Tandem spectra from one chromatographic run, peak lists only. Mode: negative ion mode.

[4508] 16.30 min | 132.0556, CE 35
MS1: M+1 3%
{"mz_array": [64.0180, 65.0133, 67.0289, 81.0446, 91.0290, 93.0001, 105.0446, 132.0557],
 "intensity_array": [61, 157, 661, 165, 999, 47, 299, 889]}

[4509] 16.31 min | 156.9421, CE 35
{"mz_array": [90.9701, 93.0527, 156.9429],
 "intensity_array": [999, 70, 48]}

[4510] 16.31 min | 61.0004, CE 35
{"mz_array": [60.9919],
 "intensity_array": [999]}

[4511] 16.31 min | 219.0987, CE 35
{"mz_array": [53.9123, 59.0245, 59.9159, 65.0651, 67.0543, 69.9521, 73.0263, 73.0412, 96.9588, 152.9543, 164.9386, 200.0240, 207.0190],
 "intensity_array": [651, 621, 693, 695, 637, 997, 862, 698, 848, 830, 999, 889, 739]}

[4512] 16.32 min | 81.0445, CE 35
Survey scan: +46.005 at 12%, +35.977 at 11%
{"mz_array": [53.0148, 53.9290, 64.0181, 65.0133, 78.9578, 81.0446],
 "intensity_array": [9, 9, 57, 195, 11, 999]}

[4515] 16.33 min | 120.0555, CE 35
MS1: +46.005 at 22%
{"mz_array": [61.9872, 65.0134, 69.9677, 72.9955, 73.0432, 73.0624, 79.0290, 94.9918, 105.0322, 120.0556],
 "intensity_array": [52, 28, 15, 16, 16, 15, 36, 177, 16, 999]}

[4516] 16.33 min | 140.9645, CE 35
{"mz_array": [63.9612, 74.9926],
 "intensity_array": [131, 999]}

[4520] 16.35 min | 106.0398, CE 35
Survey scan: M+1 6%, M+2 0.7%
{"mz_array": [64.0181, 65.0133, 102.9221, 106.0399],
 "intensity_array": [120, 149, 7, 999]}

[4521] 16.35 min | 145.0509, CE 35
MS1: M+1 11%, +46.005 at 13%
{"mz_array": [64.0179, 65.0132, 72.9222, 72.9271, 77.0132, 100.9246, 105.0322, 113.8712, 118.0399, 139.9078, 145.0511],
 "intensity_array": [62, 68, 42, 53, 70, 188, 45, 41, 999, 47, 431]}

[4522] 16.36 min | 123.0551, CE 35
{"mz_array": [56.9946, 58.0286, 59.9841, 64.0181, 65.0134, 66.9696, 67.0043, 81.0446, 82.0287, 95.0124, 95.0240, 96.0442, 103.1105, 123.0553],
 "intensity_array": [301, 124, 111, 108, 80, 65, 58, 768, 251, 86, 64, 73, 57, 999]}

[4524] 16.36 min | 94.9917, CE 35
{"mz_array": [76.9688, 94.9918],
 "intensity_array": [999, 494]}

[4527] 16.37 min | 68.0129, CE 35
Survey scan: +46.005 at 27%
{"mz_array": [50.0024, 65.9973, 68.0130],
 "intensity_array": [404, 31, 999]}

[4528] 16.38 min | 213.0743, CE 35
{"mz_array": [63.9612, 64.9690, 65.9684, 92.0493, 93.0527, 136.0427, 137.0464, 141.0006, 142.0042, 147.0999, 148.1122, 149.1156, 157.0152, 213.0780],
 "intensity_array": [97, 210, 17, 26, 36, 26, 17, 39, 45, 76, 14, 123, 23, 999]}

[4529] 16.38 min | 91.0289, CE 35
{"mz_array": [50.0024, 59.9661, 64.0180, 74.9895, 75.9609, 91.0289],
 "intensity_array": [204, 43, 27, 376, 22, 999]}

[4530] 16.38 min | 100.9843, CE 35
{"mz_array": [56.9946, 58.0286, 60.9919, 70.0866, 74.9926],
 "intensity_array": [999, 823, 427, 163, 559]}

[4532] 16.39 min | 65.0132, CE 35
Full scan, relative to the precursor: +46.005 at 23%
{"mz_array": [64.0055, 64.9691, 65.0133],
 "intensity_array": [21, 7, 999]}

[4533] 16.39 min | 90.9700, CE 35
{"mz_array": [50.0024, 59.9660, 64.0180, 69.0387, 74.9896, 90.9701],
 "intensity_array": [53, 7, 20, 9, 111, 999]}

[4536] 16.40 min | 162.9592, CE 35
{"mz_array": [56.9946, 65.0133, 82.0399, 95.0603, 120.0557, 121.0398, 121.0510, 122.9665, 136.0506, 140.9772, 162.9594],
 "intensity_array": [999, 59, 180, 54, 79, 102, 645, 418, 160, 313, 129]}

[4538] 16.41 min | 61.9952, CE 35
{"mz_array": [60.9919, 61.9872, 61.9952],
 "intensity_array": [6, 999, 320]}

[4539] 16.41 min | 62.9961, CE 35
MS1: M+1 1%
{"mz_array": [60.9919, 62.9961],
 "intensity_array": [7, 999]}

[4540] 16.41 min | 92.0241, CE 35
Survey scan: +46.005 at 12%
{"mz_array": [50.0024, 65.0133, 92.0242],
 "intensity_array": [87, 999, 688]}

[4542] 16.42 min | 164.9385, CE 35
{"mz_array": [82.0399, 90.9701, 121.0284, 149.0086, 164.9387],
 "intensity_array": [116, 999, 129, 82, 628]}

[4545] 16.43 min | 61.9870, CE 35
{"mz_array": [60.9919, 61.9872, 61.9952],
 "intensity_array": [5, 999, 316]}

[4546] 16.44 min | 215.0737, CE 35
{"mz_array": [65.9570, 66.9649, 92.0493, 93.0527, 142.9964, 143.9997, 144.0080, 147.0999, 148.9609, 149.1156, 174.9403, 188.9537, 192.9510, 215.0737],
 "intensity_array": [116, 213, 24, 38, 33, 43, 47, 87, 240, 133, 54, 29, 39, 999]}

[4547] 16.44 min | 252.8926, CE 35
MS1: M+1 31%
{"mz_array": [74.9926, 90.9701, 166.9231, 212.9052, 216.9242, 219.9059, 232.8959, 239.9024, 252.8924],
 "intensity_array": [143, 65, 54, 44, 41, 395, 999, 42, 174]}

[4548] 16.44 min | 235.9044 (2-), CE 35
{"mz_array": [61.9872, 90.9701, 137.0608, 156.9423, 178.0948, 182.9216, 200.9322, 205.8478, 235.9038, 288.8872, 306.8976, 362.8541, 396.5707, 445.8299],
 "intensity_array": [129, 195, 63, 999, 62, 89, 96, 64, 306, 117, 246, 70, 62, 156]}

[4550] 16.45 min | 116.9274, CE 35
{"mz_array": [73.0284, 90.0086, 90.9701, 99.9246, 116.9274],
 "intensity_array": [32, 25, 17, 179, 999]}

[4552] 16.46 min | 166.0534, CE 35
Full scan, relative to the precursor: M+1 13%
{"mz_array": [79.9562, 80.9639, 81.0445, 82.0398, 97.0397, 124.0505, 166.0536],
 "intensity_array": [455, 41, 25, 27, 23, 29, 999]}

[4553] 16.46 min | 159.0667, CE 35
{"mz_array": [65.0133, 74.9925, 78.9177, 78.9578, 90.9702, 92.9662, 93.0528, 106.0399, 118.0399, 118.9409, 132.0556, 136.9516, 159.0668],
 "intensity_array": [114, 117, 265, 133, 132, 108, 51, 174, 57, 999, 101, 215, 158]}

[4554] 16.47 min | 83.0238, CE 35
{"mz_array": [65.0133, 65.9973, 83.0238],
 "intensity_array": [10, 5, 999]}

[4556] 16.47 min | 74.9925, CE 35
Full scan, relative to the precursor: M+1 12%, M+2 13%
{"mz_array": [59.9661, 72.9918, 74.9926],
 "intensity_array": [36, 10, 999]}

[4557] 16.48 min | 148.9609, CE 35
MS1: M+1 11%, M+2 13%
{"mz_array": [74.9926, 106.0399, 148.9609],
 "intensity_array": [599, 80, 999]}

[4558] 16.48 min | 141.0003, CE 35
{"mz_array": [63.9613, 74.9926, 141.0003],
 "intensity_array": [80, 999, 96]}

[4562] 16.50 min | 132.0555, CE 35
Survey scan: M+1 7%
{"mz_array": [64.0181, 65.0133, 67.0289, 81.0446, 91.0289, 93.0001, 105.0446, 132.0557],
 "intensity_array": [52, 124, 729, 179, 999, 52, 256, 865]}

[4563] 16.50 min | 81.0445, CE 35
{"mz_array": [64.0181, 65.0133, 73.0288, 78.9577, 81.0446],
 "intensity_array": [35, 162, 9, 12, 999]}

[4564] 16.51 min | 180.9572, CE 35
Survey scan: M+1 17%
{"mz_array": [74.9926, 140.9646, 158.9753, 180.9575],
 "intensity_array": [999, 477, 146, 42]}

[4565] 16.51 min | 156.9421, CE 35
{"mz_array": [90.9702, 93.0527, 156.9427],
 "intensity_array": [999, 75, 53]}

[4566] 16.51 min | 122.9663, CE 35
{"mz_array": [56.9946, 58.0286, 59.9841, 60.9109, 60.9919, 64.0181, 65.0133, 81.0446, 82.0287, 89.8603, 95.0127, 95.0603, 96.0442, 111.0855],
 "intensity_array": [457, 236, 157, 61, 123, 174, 176, 999, 308, 61, 112, 118, 133, 62]}

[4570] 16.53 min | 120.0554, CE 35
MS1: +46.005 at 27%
{"mz_array": [61.9871, 62.9437, 65.0132, 65.9974, 69.8895, 69.9512, 72.9840, 79.0288, 94.9918, 120.0556],
 "intensity_array": [54, 14, 32, 18, 14, 13, 16, 29, 149, 999]}

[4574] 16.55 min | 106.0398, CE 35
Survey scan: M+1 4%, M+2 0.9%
{"mz_array": [64.0181, 65.0133, 79.0290, 106.0399],
 "intensity_array": [108, 155, 10, 999]}

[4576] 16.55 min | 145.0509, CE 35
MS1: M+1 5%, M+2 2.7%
{"mz_array": [64.0180, 77.0133, 100.9246, 105.0449, 118.0400, 145.0511],
 "intensity_array": [49, 115, 117, 48, 999, 474]}

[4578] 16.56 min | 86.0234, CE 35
{"mz_array": [66.9835, 66.9855, 67.0314, 86.0235],
 "intensity_array": [71, 72, 61, 999]}

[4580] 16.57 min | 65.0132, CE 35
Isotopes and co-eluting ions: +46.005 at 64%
{"mz_array": [64.0055, 64.9691, 65.0133],
 "intensity_array": [20, 9, 999]}

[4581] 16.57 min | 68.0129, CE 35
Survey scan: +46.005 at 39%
{"mz_array": [50.0024, 65.9973, 68.0130],
 "intensity_array": [356, 32, 999]}

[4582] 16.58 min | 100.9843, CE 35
{"mz_array": [56.9946, 58.0286, 59.0322, 60.9919, 73.0283, 74.9926, 96.9634],
 "intensity_array": [999, 846, 263, 723, 208, 454, 237]}

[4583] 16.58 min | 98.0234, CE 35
{"mz_array": [66.0085, 66.9787, 98.0236],
 "intensity_array": [27, 28, 999]}

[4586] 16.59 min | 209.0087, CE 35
{"mz_array": [121.0284, 152.9168, 165.0186, 168.9603],
 "intensity_array": [999, 63, 299, 84]}

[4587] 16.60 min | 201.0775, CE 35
{"mz_array": [61.9871, 65.0132, 68.8991, 82.0399, 94.9918, 107.0362, 120.9712, 132.0555, 137.0345, 160.0508, 160.9356, 174.0663, 177.9433, 201.0774],
 "intensity_array": [350, 82, 63, 83, 999, 106, 396, 104, 250, 59, 64, 179, 61, 186]}

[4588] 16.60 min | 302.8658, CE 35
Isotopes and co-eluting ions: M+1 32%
{"mz_array": [72.8837, 74.9926, 166.0581, 167.2070, 220.9691, 222.1187, 222.9148, 261.8920, 262.8721, 269.8800, 282.8695, 289.8766, 289.8927, 302.8658],
 "intensity_array": [78, 162, 78, 84, 78, 156, 210, 86, 97, 999, 308, 536, 108, 793]}

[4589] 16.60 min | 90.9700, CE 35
{"mz_array": [50.0025, 59.9661, 64.0181, 72.9866, 74.9896, 90.9702],
 "intensity_array": [78, 9, 16, 8, 95, 999]}

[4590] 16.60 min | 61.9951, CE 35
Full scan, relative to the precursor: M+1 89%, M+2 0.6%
{"mz_array": [60.9919, 61.9872, 61.9952],
 "intensity_array": [6, 999, 299]}

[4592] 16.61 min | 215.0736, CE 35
{"mz_array": [65.9570, 66.9648, 93.0527, 138.0388, 142.9964, 143.9997, 144.0081, 147.0999, 148.9610, 149.1156, 174.9404, 188.9540, 192.9510, 215.0737],
 "intensity_array": [119, 238, 44, 27, 36, 54, 50, 84, 234, 129, 62, 25, 36, 999]}

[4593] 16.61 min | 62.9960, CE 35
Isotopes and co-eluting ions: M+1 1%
{"mz_array": [62.9961],
 "intensity_array": [999]}

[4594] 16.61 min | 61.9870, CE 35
{"mz_array": [61.9872, 61.9952],
 "intensity_array": [999, 298]}

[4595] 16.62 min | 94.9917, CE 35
{"mz_array": [76.9688, 94.9918],
 "intensity_array": [999, 616]}

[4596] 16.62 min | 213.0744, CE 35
{"mz_array": [63.9612, 64.9691, 92.0493, 93.0527, 136.0428, 137.0464, 141.0006, 142.0042, 147.0999, 148.1123, 149.1156, 156.0117, 157.0154, 213.0781],
 "intensity_array": [103, 213, 30, 31, 31, 18, 36, 44, 69, 16, 118, 17, 23, 999]}

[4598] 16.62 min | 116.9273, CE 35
{"mz_array": [73.0283, 90.0085, 90.9702, 99.9246, 116.9274],
 "intensity_array": [39, 49, 13, 198, 999]}

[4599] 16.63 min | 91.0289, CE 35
{"mz_array": [50.0024, 59.9661, 65.0133, 70.9355, 74.9896, 91.0290],
 "intensity_array": [230, 42, 39, 20, 333, 999]}

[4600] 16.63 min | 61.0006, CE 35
{"mz_array": [60.9919],
 "intensity_array": [999]}

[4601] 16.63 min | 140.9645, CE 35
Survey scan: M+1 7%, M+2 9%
{"mz_array": [63.9613, 74.9926],
 "intensity_array": [131, 999]}

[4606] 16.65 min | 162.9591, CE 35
{"mz_array": [56.9946, 65.0134, 82.0398, 95.0603, 120.0558, 121.0509, 122.9665, 136.0506, 140.9771, 146.0354, 162.9592],
 "intensity_array": [999, 70, 198, 51, 79, 594, 404, 145, 301, 41, 101]}

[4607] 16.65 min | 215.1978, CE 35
{"mz_array": [65.9571, 66.9649, 74.9926, 92.0494, 93.0528, 142.9964, 143.9999, 144.0082, 147.1000, 148.9610, 149.1156, 174.9404, 188.9541, 192.9510],
 "intensity_array": [488, 971, 93, 114, 180, 135, 187, 259, 374, 999, 537, 228, 110, 176]}

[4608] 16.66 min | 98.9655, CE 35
{"mz_array": [66.9410],
 "intensity_array": [999]}

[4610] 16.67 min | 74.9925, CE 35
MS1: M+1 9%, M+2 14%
{"mz_array": [59.9661, 72.9919, 74.9926],
 "intensity_array": [33, 10, 999]}

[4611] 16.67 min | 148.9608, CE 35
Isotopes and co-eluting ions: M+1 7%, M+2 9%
{"mz_array": [74.9926, 106.0400, 148.9610],
 "intensity_array": [593, 57, 999]}

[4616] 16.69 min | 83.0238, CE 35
{"mz_array": [65.0133, 73.0295, 83.0238],
 "intensity_array": [17, 7, 999]}

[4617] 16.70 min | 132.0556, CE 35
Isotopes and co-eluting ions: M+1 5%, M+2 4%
{"mz_array": [64.0181, 65.0133, 67.0289, 77.0133, 81.0446, 91.0289, 93.0001, 105.0446, 132.0557],
 "intensity_array": [45, 148, 620, 48, 172, 999, 47, 303, 715]}

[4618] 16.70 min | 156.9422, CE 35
{"mz_array": [90.9701, 93.0527, 156.9427],
 "intensity_array": [999, 67, 51]}

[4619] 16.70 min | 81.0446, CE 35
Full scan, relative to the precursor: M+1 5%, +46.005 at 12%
{"mz_array": [52.9301, 64.0180, 65.0133, 66.9676, 73.0214, 79.0871, 81.0446],
 "intensity_array": [8, 45, 168, 10, 7, 10, 999]}

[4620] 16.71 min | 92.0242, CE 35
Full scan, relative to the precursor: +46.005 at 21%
{"mz_array": [50.0024, 65.0133, 92.0242],
 "intensity_array": [63, 999, 640]}

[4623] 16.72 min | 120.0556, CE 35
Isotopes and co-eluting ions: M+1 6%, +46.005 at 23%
{"mz_array": [57.0647, 61.9871, 65.0133, 72.9390, 79.0290, 84.0597, 93.0082, 94.9919, 120.0556],
 "intensity_array": [10, 31, 45, 11, 34, 12, 13, 144, 999]}

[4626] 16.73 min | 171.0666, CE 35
{"mz_array": [65.0133, 81.0446, 89.0133, 105.0446, 106.0399, 117.0446, 127.0752, 129.0447, 130.0403, 131.0817, 144.0557, 148.9610, 168.9605, 171.0668],
 "intensity_array": [406, 71, 202, 282, 98, 52, 90, 112, 189, 49, 447, 38, 40, 999]}

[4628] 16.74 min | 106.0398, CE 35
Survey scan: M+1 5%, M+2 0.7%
{"mz_array": [64.0180, 65.0133, 106.0399],
 "intensity_array": [107, 165, 999]}

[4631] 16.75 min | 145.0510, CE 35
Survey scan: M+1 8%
{"mz_array": [59.9254, 64.0181, 65.0134, 77.0135, 99.9247, 100.9248, 118.0400, 145.0511],
 "intensity_array": [40, 46, 58, 85, 45, 287, 999, 476]}

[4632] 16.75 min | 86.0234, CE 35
{"mz_array": [52.9642, 67.0060, 86.0235],
 "intensity_array": [77, 99, 999]}

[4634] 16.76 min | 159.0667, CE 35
{"mz_array": [65.0133, 74.9925, 78.9176, 78.9578, 90.9702, 91.0290, 92.9662, 106.0399, 118.0399, 118.9409, 119.0478, 132.0557, 136.9515, 159.0667],
 "intensity_array": [306, 149, 368, 165, 194, 92, 131, 544, 173, 999, 103, 353, 263, 445]}

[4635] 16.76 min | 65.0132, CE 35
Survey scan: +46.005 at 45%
{"mz_array": [64.0054, 64.9691, 65.0133],
 "intensity_array": [27, 13, 999]}

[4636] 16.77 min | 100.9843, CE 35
{"mz_array": [56.0521, 56.9092, 56.9946, 57.0693, 58.0286, 60.9918, 64.0721, 74.9926, 75.9403],
 "intensity_array": [185, 162, 999, 164, 840, 483, 175, 562, 210]}

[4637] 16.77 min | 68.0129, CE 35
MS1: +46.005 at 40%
{"mz_array": [50.0024, 65.9974, 68.0130],
 "intensity_array": [402, 30, 999]}

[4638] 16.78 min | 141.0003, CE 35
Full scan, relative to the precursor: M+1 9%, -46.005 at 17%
{"mz_array": [63.9613, 74.9926, 99.0553, 141.0007],
 "intensity_array": [109, 999, 43, 72]}

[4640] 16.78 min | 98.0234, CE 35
{"mz_array": [56.9231, 56.9985, 64.9966, 68.0240, 70.0287, 78.0604, 80.0240, 98.0236],
 "intensity_array": [21, 23, 25, 25, 43, 20, 33, 999]}

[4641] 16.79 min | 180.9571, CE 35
{"mz_array": [74.9926, 140.9646, 158.9753],
 "intensity_array": [999, 424, 134]}

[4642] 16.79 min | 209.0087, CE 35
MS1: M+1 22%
{"mz_array": [121.0284, 152.9169, 165.0186, 168.9605],
 "intensity_array": [999, 47, 324, 86]}

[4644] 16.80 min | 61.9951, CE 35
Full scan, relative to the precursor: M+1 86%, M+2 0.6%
{"mz_array": [60.9920, 61.9872, 61.9952],
 "intensity_array": [6, 999, 319]}

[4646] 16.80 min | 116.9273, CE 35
{"mz_array": [73.0283, 90.0086, 90.9701, 99.9246, 116.9274],
 "intensity_array": [20, 36, 11, 189, 999]}

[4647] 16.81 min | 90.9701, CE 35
{"mz_array": [50.0024, 57.0164, 59.9660, 64.0181, 74.9896, 84.9371, 90.9702],
 "intensity_array": [76, 6, 8, 8, 99, 7, 999]}

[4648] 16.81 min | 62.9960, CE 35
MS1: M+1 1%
{"mz_array": [60.9920, 62.9961],
 "intensity_array": [6, 999]}

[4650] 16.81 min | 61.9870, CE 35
{"mz_array": [60.9919, 61.9872, 61.9952],
 "intensity_array": [5, 999, 317]}

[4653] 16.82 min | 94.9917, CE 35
{"mz_array": [76.9688, 94.9918],
 "intensity_array": [999, 622]}

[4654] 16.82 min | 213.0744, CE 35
{"mz_array": [63.9612, 64.9691, 65.9684, 92.0494, 93.0527, 136.0428, 137.0463, 141.0006, 142.0041, 147.0999, 149.1156, 156.0117, 157.0154, 213.0780],
 "intensity_array": [101, 206, 14, 34, 32, 29, 14, 38, 46, 68, 108, 13, 24, 999]}

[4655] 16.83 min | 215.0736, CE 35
{"mz_array": [65.9570, 66.9649, 92.0494, 93.0528, 138.0386, 142.9965, 143.9998, 144.0081, 147.1000, 148.9610, 149.1156, 174.9404, 192.9509, 215.0737],
 "intensity_array": [114, 211, 32, 43, 29, 36, 47, 42, 87, 239, 127, 58, 31, 999]}

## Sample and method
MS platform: Q Exactive
Setting: Puget Sound seawater, 8 m depth, summer
Material: marine particulate matter on filter
Treatment: 13C7,15N-labelled homarine
Method: HILIC negative mode DDA
Latitude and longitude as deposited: 48.15 N, 123.01 W
Time: 24 hours
Dose: 90 nM
Study: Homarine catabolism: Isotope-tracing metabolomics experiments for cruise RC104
